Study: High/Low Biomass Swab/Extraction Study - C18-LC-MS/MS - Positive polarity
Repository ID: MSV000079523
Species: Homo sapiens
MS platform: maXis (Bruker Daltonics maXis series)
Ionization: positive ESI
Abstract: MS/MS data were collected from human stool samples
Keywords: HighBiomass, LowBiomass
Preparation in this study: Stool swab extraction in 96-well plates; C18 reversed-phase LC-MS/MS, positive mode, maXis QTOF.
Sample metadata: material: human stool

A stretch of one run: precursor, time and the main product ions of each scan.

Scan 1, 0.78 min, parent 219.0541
15-50%: m/z 99.0431; 105.0346; 120.0793; 125.9847; 129.0234; 131.0149; 141.0942; 146.0876; 156.1101; 160.9934; 163.0275; 173.0474; 189.0377; 190.0066; 190.0724; 191.0558; 197.0091; 201.0396; 205.0483
50-100%: m/z 154.0726; 209.0724; 219.0542

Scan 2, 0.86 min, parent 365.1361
4-15%: m/z 107.0877; 127.0402; 135.1016; 153.0018; 159.0663; 173.0662; 181.1987; 183.0938; 223.0451; 233.0793; 234.0803; 235.0608; 246.9523; 247.1117; 296.0996; 297.0926; 322.1287; 345.0903; 345.1479; 347.1099
15-50%: m/z 157.0815
50-100%: m/z 365.1320

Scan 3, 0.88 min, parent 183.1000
4-15%: m/z 121.0726; 125.0628; 132.1712; 137.1020; 150.1161; 153.0535; 155.1315; 159.0280; 160.9702; 161.8492; 163.0351; 164.0547; 166.1213; 169.0348; 173.0442; 181.0328
15-50%: m/z 97.9682; 123.0442; 141.9590; 159.9691; 165.0900
50-100%: m/z 183.1011

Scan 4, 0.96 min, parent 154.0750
4-15%: m/z 91.0568; 93.0687; 96.0369; 105.0334; 109.0660; 109.0984; 111.0430; 112.0756; 127.1165; 131.0491; 132.0593; 135.1073; 137.0219; 141.0635; 144.9604; 151.0506
15-50%: m/z 93.0318; 114.0433; 136.1038; 137.0568; 145.0188
50-100%: m/z 154.0754

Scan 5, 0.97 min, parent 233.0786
15-50%: m/z 87.0450; 88.9837; 96.0329; 100.0787; 122.8666; 127.0873; 140.0664; 163.0758; 167.0825; 171.0363; 172.1007; 173.0443; 173.0952; 176.1099; 189.2291; 199.0993; 201.0425; 207.0331; 209.0363; 225.1004
50-100%: m/z 154.0751; 233.0813

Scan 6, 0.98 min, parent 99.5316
4-15%: m/z 96.0135
50-100%: m/z 87.0031; 88.0260

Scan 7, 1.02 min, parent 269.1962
15-50%: m/z 97.9952; 99.0412; 115.0396; 144.9628; 146.0829; 153.0487; 154.0785; 192.1008; 193.0830; 196.0466; 197.1180; 199.0684; 202.0615; 206.0746; 208.0716; 215.0231; 237.0465; 239.0496; 257.0676
50-100%: m/z 135.0999; 143.1112; 157.0838

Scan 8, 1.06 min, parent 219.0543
15-50%: m/z 103.0239; 105.0411; 109.0963; 129.0290; 131.0058; 146.0612; 156.0766; 162.1175; 163.0682; 167.0992; 173.0514; 180.0579; 183.1068; 188.0822; 190.0917; 191.0568; 195.0512; 196.9338; 197.0427; 209.0737
50-100%: m/z 154.0744; 219.0572

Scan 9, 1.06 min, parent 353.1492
15-50%: m/z 123.0474; 165.0954; 169.9978; 183.1013; 185.0813; 191.0588; 208.0630; 209.0779; 212.0886; 218.0453; 220.0613; 223.2222; 252.0904; 258.1255; 259.0702; 274.0920; 299.0596; 307.1366; 315.1481; 326.1107
50-100%: m/z 219.0552; 237.0641

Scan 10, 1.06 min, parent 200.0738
50-100%: m/z 91.0534; 108.0501; 109.0652; 115.9841; 117.0701; 121.0631; 137.0978; 139.0763; 141.0966; 153.0957; 155.0176; 156.0231; 165.0936; 171.0363; 179.0854; 181.0891; 183.0663; 183.1045; 189.0438; 189.1307; 191.0853; 200.0713

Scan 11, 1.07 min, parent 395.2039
4-15%: m/z 147.0338; 149.0584; 154.0909; 158.0425; 167.0401; 213.0597; 218.1069; 219.0652; 235.0352; 257.8748; 379.1236
15-50%: m/z 81.8951; 157.0864; 170.0652; 183.0939; 207.0299; 212.9693; 262.1082; 280.0706; 301.0778; 377.3218
50-100%: m/z 261.1106

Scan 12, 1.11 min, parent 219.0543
15-50%: m/z 96.0330; 189.0430; 200.0906
50-100%: m/z 105.0334; 109.0401; 125.9840; 129.0244; 141.0883; 154.0722; 155.0498; 173.0461; 178.0809; 178.1101; 183.1001; 185.0851; 188.0902; 190.0723; 197.0062; 203.0942; 204.0564; 209.0643; 219.0522

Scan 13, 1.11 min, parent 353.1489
15-50%: m/z 109.0298; 181.0863; 183.0150; 192.9834; 193.0552; 201.0621; 213.0276; 217.9952; 235.1064; 253.0444; 254.1082; 271.0793; 305.1239; 307.1546; 313.1181; 323.6505; 351.2109
50-100%: m/z 173.0463; 183.1038; 219.0544; 237.0649; 285.0649

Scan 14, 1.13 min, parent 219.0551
15-50%: m/z 77.0358; 115.0076; 116.9883; 141.0957; 144.0975; 154.0780; 157.0517; 160.9868; 179.0683; 185.1219; 192.0869; 195.0467; 200.0992; 204.0617; 207.0313; 208.0457; 209.0593; 209.1311
50-100%: m/z 105.0351; 162.0745; 210.0897; 219.0540

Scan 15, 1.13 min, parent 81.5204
15-50%: m/z 79.0681
50-100%: m/z 79.0153

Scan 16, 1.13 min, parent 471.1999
4-15%: m/z 125.1026; 213.1119; 233.0801; 236.0435; 257.0899; 265.0209; 267.1419; 277.1153; 295.0845; 301.0984; 309.0611; 324.3880; 339.0966; 339.1277; 358.1384; 360.1240; 375.0581
15-50%: m/z 157.0880; 261.1113; 311.2600; 338.1033
50-100%: m/z 337.1053

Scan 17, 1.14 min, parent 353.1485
15-50%: m/z 81.0659; 125.0625; 170.0419; 187.0230; 187.0747; 191.0601; 195.0651; 195.1050; 199.0796; 215.1805; 223.0974; 237.0689; 241.0456; 257.0862; 264.1252; 266.0869; 303.1927; 313.3048; 335.0594
50-100%: m/z 157.0818; 173.0470; 219.0554

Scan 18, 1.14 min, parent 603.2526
15-50%: m/z 149.0729; 167.0349; 199.0684; 213.0266; 215.0343; 223.0231; 234.9725; 261.1079; 262.1192; 310.1316; 337.1153; 353.1105; 358.9289; 366.1347; 366.9359; 417.1248; 419.1046; 448.0636; 475.1773; 485.5086; 535.0359
50-100%: m/z 365.1370

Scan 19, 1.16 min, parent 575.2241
4-15%: m/z 160.9955; 227.1424; 230.0250; 241.0826; 275.0572; 326.0480; 337.1457; 339.1185; 343.0363; 359.0683; 401.1520; 413.1670; 416.1071; 428.1151; 434.0657; 435.0764
15-50%: m/z 150.0699; 261.1092; 338.1089; 365.1293; 366.1447
50-100%: m/z 337.1053

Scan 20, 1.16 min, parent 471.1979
4-15%: m/z 141.1037; 163.0733; 181.0115; 189.0404; 191.0618; 226.1187; 229.0852; 241.1042; 242.0591; 245.0844; 277.0656; 298.0358; 301.0915; 321.9112; 359.1897; 373.2275; 407.1032; 457.0555
15-50%: m/z 261.1116; 309.1226; 338.1108
50-100%: m/z 337.1034

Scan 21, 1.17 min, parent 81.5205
50-100%: m/z 79.0171

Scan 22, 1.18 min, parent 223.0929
15-50%: m/z 105.0374; 116.9323; 116.9646; 135.0345; 158.0723; 164.0470; 189.0266; 199.0514
50-100%: m/z 113.0627; 119.0531; 146.0899; 149.0669; 153.0559; 154.0759; 159.9702; 166.0751; 179.0347; 198.0289; 203.0573; 206.0516; 213.0624; 223.0969

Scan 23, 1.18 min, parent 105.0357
4-15%: m/z 77.0532
15-50%: m/z 77.0410; 88.0204; 95.0535; 96.0310
50-100%: m/z 105.0362

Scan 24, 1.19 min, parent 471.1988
15-50%: m/z 149.0655; 157.0826; 158.0873; 185.0351; 191.0328; 230.9455; 233.0855; 242.1115; 261.1094; 264.0732; 271.1063; 280.0419; 281.1876; 283.1112; 304.0586; 314.0863; 326.0765; 330.0682; 338.1046; 365.1274; 405.2517
50-100%: m/z 337.1053

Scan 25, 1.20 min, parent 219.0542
15-50%: m/z 99.0449; 104.9640; 133.0915; 139.0469; 150.0599; 155.1115; 169.0811; 179.0851; 185.1140; 186.0452; 190.0694; 201.1162; 204.0670; 207.0658; 210.0870; 216.0911; 216.1349
50-100%: m/z 154.0725; 183.1018; 191.0564; 209.0663; 219.0520

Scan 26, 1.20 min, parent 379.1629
15-50%: m/z 100.9696; 149.0533; 163.0679; 164.0723; 167.0732; 171.0334; 197.0495; 215.0286; 216.0560; 220.0370; 239.0338; 263.0821; 271.0552; 301.1704; 358.0813; 377.1589
50-100%: m/z 131.0466; 151.0674; 173.0515; 193.0523; 219.0515; 333.1556

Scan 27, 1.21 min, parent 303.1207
15-50%: m/z 87.0419; 122.0326; 138.0640; 151.0723; 169.0449; 178.0648; 181.0553; 189.0429; 191.0382; 196.0667; 206.0914; 211.0818; 211.1772; 225.1537; 237.0950; 242.9938; 257.2489; 277.0652; 293.0894; 301.1290; 303.1175
50-100%: m/z 137.0603

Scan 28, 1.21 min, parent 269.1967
15-50%: m/z 90.0671; 105.0333; 128.9317; 137.0636; 154.0042; 157.0823; 158.0800; 163.0298; 166.9781; 171.0438; 179.0824; 195.0519; 195.0713; 201.9905; 206.0657; 214.1403; 230.1544; 246.0717; 251.0404; 252.0237; 265.0950
50-100%: m/z 135.1015

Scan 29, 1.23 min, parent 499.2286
4-15%: m/z 182.0104; 224.0960; 263.0693; 271.0521; 282.1084; 300.0640; 314.0616; 314.1849; 317.1379; 339.0258; 341.1201; 344.0567; 359.0943; 378.0090; 416.7914
15-50%: m/z 261.1085; 262.1049; 265.1016; 338.1066; 366.1378
50-100%: m/z 337.1041; 365.1337

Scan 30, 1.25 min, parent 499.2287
4-15%: m/z 97.0253; 149.0584; 183.0312; 191.0136; 239.0862; 260.0405; 267.1547; 273.0953; 282.9373; 328.1009; 338.1202; 339.0633; 347.1283; 371.1483; 414.7159; 423.1026; 437.1089
15-50%: m/z 261.1099; 337.1065; 366.1394; 367.1383
50-100%: m/z 365.1344

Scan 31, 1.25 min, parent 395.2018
15-50%: m/z 89.0587; 137.0567; 142.0617; 142.1731; 153.0633; 162.0667; 163.0681; 173.0468; 182.0561; 187.0256; 199.0598; 206.0687; 209.0721; 212.0479; 233.0767; 251.1283; 254.0505; 256.0992; 262.1122; 263.0984; 329.0848
50-100%: m/z 261.1100

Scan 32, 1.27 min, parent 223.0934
15-50%: m/z 85.0648; 109.0463; 111.1219; 118.9793; 134.0981; 137.0586; 154.0770; 166.0726; 166.1238; 167.0810; 171.0257; 173.0469; 187.0255; 187.0473; 189.1086; 196.0307; 197.0871; 201.0874; 204.0671
50-100%: m/z 105.0354; 161.0508; 223.0912

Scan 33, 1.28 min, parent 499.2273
4-15%: m/z 121.1032; 207.0647; 230.0701; 257.0896; 262.1075; 285.0850; 288.0805; 293.0522; 293.2292; 300.0847; 314.1321; 349.1685; 353.0915; 357.0853; 359.0981; 483.1323
15-50%: m/z 237.0646; 261.1104; 337.1026; 338.1044; 366.1388
50-100%: m/z 365.1375

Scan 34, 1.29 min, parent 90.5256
15-50%: m/z 78.9391; 79.0186; 79.1017
50-100%: m/z 88.0245

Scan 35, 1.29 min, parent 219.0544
15-50%: m/z 109.1004; 120.0684; 122.0305; 129.0211; 141.0944; 150.0942; 158.0758; 158.1149; 167.0826; 172.0361; 179.0427; 185.1109; 190.0888; 197.0118; 213.0103
50-100%: m/z 105.0318; 154.0749; 183.1028; 191.0611; 195.0532; 209.0731; 219.0554

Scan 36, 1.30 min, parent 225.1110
15-50%: m/z 106.0342; 110.9774; 136.0507; 139.0353; 161.0282; 168.0694; 179.0613; 199.1272; 208.1518
50-100%: m/z 97.0997; 127.1074; 145.0322; 147.1227; 154.0760; 155.0647; 167.0856; 175.0902; 201.1439; 206.0688; 207.1404; 215.0842; 225.1116

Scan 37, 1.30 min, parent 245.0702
50-100%: m/z 83.0524; 84.0465; 105.0328; 149.0632; 154.0775; 158.0803; 166.0688; 167.0834; 172.0935; 173.0479; 179.0028; 180.0871; 181.0141; 185.0433; 185.0866; 186.1145; 191.0851; 207.0289; 213.0567; 217.0780; 222.9993; 245.0675

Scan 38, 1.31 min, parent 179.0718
15-50%: m/z 112.9888; 117.9753; 129.0221; 132.0455; 139.0353; 143.1050; 147.0311; 162.0111; 162.0795; 169.0710
50-100%: m/z 105.0354; 123.0407; 125.0936; 139.0095; 139.0517; 144.0378; 153.0535; 159.0889; 166.0610; 171.0884; 176.0557; 179.0725

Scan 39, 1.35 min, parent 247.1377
15-50%: m/z 113.0586; 114.0943; 139.0401; 145.0466; 153.0580; 154.0736; 162.0765; 166.0574; 166.0753; 186.1268; 190.0176; 191.0578; 194.9939; 199.0235; 203.0009; 207.0747; 210.1329; 218.9828; 231.0515
50-100%: m/z 167.0828; 171.0852; 180.0904

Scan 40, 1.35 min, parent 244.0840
50-100%: m/z 100.1145; 101.0597; 105.0346; 123.0518; 140.0406; 149.0984; 158.0800; 167.0838; 167.1454; 176.9896; 181.0487; 182.0563; 187.0720; 188.0883; 204.1071; 209.9975; 215.0415; 225.0706; 225.1184; 235.0884; 239.0526; 244.0824

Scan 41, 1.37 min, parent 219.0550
15-50%: m/z 109.0402; 155.0722; 165.0474; 165.0980; 167.0812; 174.9956; 176.9605; 179.0109; 190.0889; 194.9447; 195.0557; 198.0934; 199.0672; 201.0800; 208.0859; 210.0897
50-100%: m/z 91.0549; 105.0340; 154.0782; 183.1024; 191.0595; 219.0570

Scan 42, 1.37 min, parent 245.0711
15-50%: m/z 95.0458; 154.9806; 155.0994; 165.0852; 166.0727; 190.0834; 191.0628; 193.1023; 221.0323; 222.9370; 223.0410
50-100%: m/z 124.9736; 132.0981; 154.0739; 158.0796; 167.0828; 177.0372; 180.0893; 183.1093; 186.1151; 199.0656; 217.0726

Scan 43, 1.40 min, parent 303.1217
4-15%: m/z 89.0249; 125.0932; 128.1024; 134.0407; 173.0835; 179.0826; 180.0604; 184.0683; 199.0711; 203.1793; 207.0947; 209.0621; 217.0704; 220.1848; 233.9860; 239.0771; 286.1133
15-50%: m/z 105.0326; 181.0526; 183.1054; 245.0716
50-100%: m/z 137.0593

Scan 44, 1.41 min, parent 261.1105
4-15%: m/z 114.0437; 134.9353; 137.0684; 143.1072; 153.0634; 162.0795; 169.0684; 171.0873; 181.0483; 187.0692; 196.1004; 199.0674; 206.0917; 207.9998; 217.0511; 219.0514; 232.0861; 235.0822; 243.0317; 245.0658
15-50%: m/z 180.0871
50-100%: m/z 261.1129

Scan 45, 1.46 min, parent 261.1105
4-15%: m/z 81.0749; 109.0656; 145.0681; 146.0612; 147.0312; 172.0936; 178.0533; 181.9596; 197.0482; 203.0745; 221.0560; 224.1915; 228.9017; 237.1781
15-50%: m/z 143.1056; 154.0760; 171.0879; 180.0928; 191.0550; 199.0641; 217.0757
50-100%: m/z 261.1131

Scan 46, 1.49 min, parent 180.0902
15-50%: m/z 91.0544; 105.0302; 107.0830; 111.0823; 125.1015; 139.9583; 139.9982; 149.0584; 150.0869; 151.9732; 164.0701; 168.0747
50-100%: m/z 100.0369; 130.0518; 143.1112; 162.0770; 166.0599; 167.0452; 168.0437; 171.0836; 175.0982; 180.0919

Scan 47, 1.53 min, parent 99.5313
50-100%: m/z 88.0253; 88.5267

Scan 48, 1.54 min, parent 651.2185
4-15%: m/z 97.0704; 143.1040; 166.0880; 188.0385; 198.0878; 215.0988; 285.0349; 308.0727; 311.1372; 339.1087; 362.0636; 371.1294; 373.1622; 399.0839; 409.0953; 414.1091; 445.2188; 465.3214; 476.1745; 577.0108
15-50%: m/z 338.1082
50-100%: m/z 337.1051

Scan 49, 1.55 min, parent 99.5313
4-15%: m/z 88.0596
15-50%: m/z 97.9952
50-100%: m/z 88.0242

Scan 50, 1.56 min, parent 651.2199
4-15%: m/z 149.0608; 187.0039; 204.0502; 221.0530; 225.0437; 291.1021; 305.0198; 307.1103; 331.0355; 335.0448; 335.9953; 336.8048; 337.3231; 339.1114; 347.1284; 353.1403; 400.9926; 403.0935; 425.1214; 588.9301
15-50%: m/z 338.1066
50-100%: m/z 337.1031

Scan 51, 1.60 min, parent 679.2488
4-15%: m/z 137.0265; 243.1119; 261.0258; 279.2441; 299.1454; 338.1086; 339.1144; 375.1388; 433.0905; 457.1190; 474.0076; 499.0284; 501.0869; 501.5899; 512.0500; 514.6537; 552.0838; 586.1348; 677.1990
15-50%: m/z 366.1388
50-100%: m/z 337.1028; 365.1342

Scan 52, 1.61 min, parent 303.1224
4-15%: m/z 105.0313; 136.0739; 143.1079; 163.0808; 171.0674; 186.1077; 197.0481; 203.0291; 205.0340; 214.9967; 215.0786; 219.0886; 232.0709; 240.0988; 245.0706; 249.9388; 251.0244; 269.0951; 272.1073; 275.1626; 285.1422
50-100%: m/z 137.0602

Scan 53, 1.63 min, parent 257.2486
15-50%: m/z 106.0362; 123.0804; 125.0980; 135.0761; 141.0870; 155.1067; 160.9915; 167.0821; 175.1086; 178.0729; 179.0799; 191.0603; 197.0089; 216.0503; 221.0233; 238.1096; 239.1462; 240.0617
50-100%: m/z 105.0326; 163.0733; 248.0845; 257.2513

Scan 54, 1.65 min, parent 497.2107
4-15%: m/z 201.0396; 221.0027; 239.0617; 242.9941; 249.0281; 284.7697; 289.1412; 296.1032; 302.1411; 313.0830; 327.0395; 336.8777; 347.2247; 366.1477
15-50%: m/z 185.0831; 261.1101; 268.0785; 297.0720; 338.1111; 339.1165; 365.1368
50-100%: m/z 337.1054

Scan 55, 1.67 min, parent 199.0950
15-50%: m/z 95.0497; 116.0783; 125.0603; 133.0389; 138.0478; 151.1116; 171.0649; 178.0651; 183.0286
50-100%: m/z 91.0551; 121.0377; 121.1011; 130.0200; 140.0479; 142.0641; 155.0146; 159.0162; 171.0883; 181.0940; 191.0357; 191.0907; 199.0918

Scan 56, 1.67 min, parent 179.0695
15-50%: m/z 83.0470; 85.0300; 99.0820; 105.0701; 106.0383; 121.0245; 126.1030; 127.0738; 137.0195; 139.9864; 160.0785; 165.0545; 166.0522; 169.0788; 173.0575; 175.9516
50-100%: m/z 105.0314; 127.0514; 133.0183; 168.0936; 171.0859; 179.0694

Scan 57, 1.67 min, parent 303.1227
15-50%: m/z 99.0471; 105.0354; 116.0462; 138.0641; 153.0215; 155.0666; 157.0841; 159.0939; 160.9929; 163.0732; 166.0624; 167.0349; 169.0460; 172.9344; 181.0635; 200.0530; 229.0430; 245.0681; 269.0234; 273.1171; 284.8972
50-100%: m/z 137.0596

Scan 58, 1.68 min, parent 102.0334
4-15%: m/z 82.0175; 88.0615; 97.0919
15-50%: m/z 79.0164
50-100%: m/z 88.0234; 97.0282

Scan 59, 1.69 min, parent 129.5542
15-50%: m/z 97.0253
50-100%: m/z 79.0151; 84.9604; 91.0284; 101.0476; 102.1278; 109.0672; 112.0819; 113.0670; 115.9969; 118.0055; 118.0478; 126.0494

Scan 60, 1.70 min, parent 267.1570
15-50%: m/z 125.1137; 137.0545; 149.0567; 153.0954; 160.0357; 163.0758; 173.0574; 183.0098; 186.0915; 196.9952; 205.9661; 217.0746; 221.0826; 223.9921; 239.1540; 249.1512; 251.0383; 252.1408; 255.0473; 256.0771
50-100%: m/z 105.0325; 267.1580
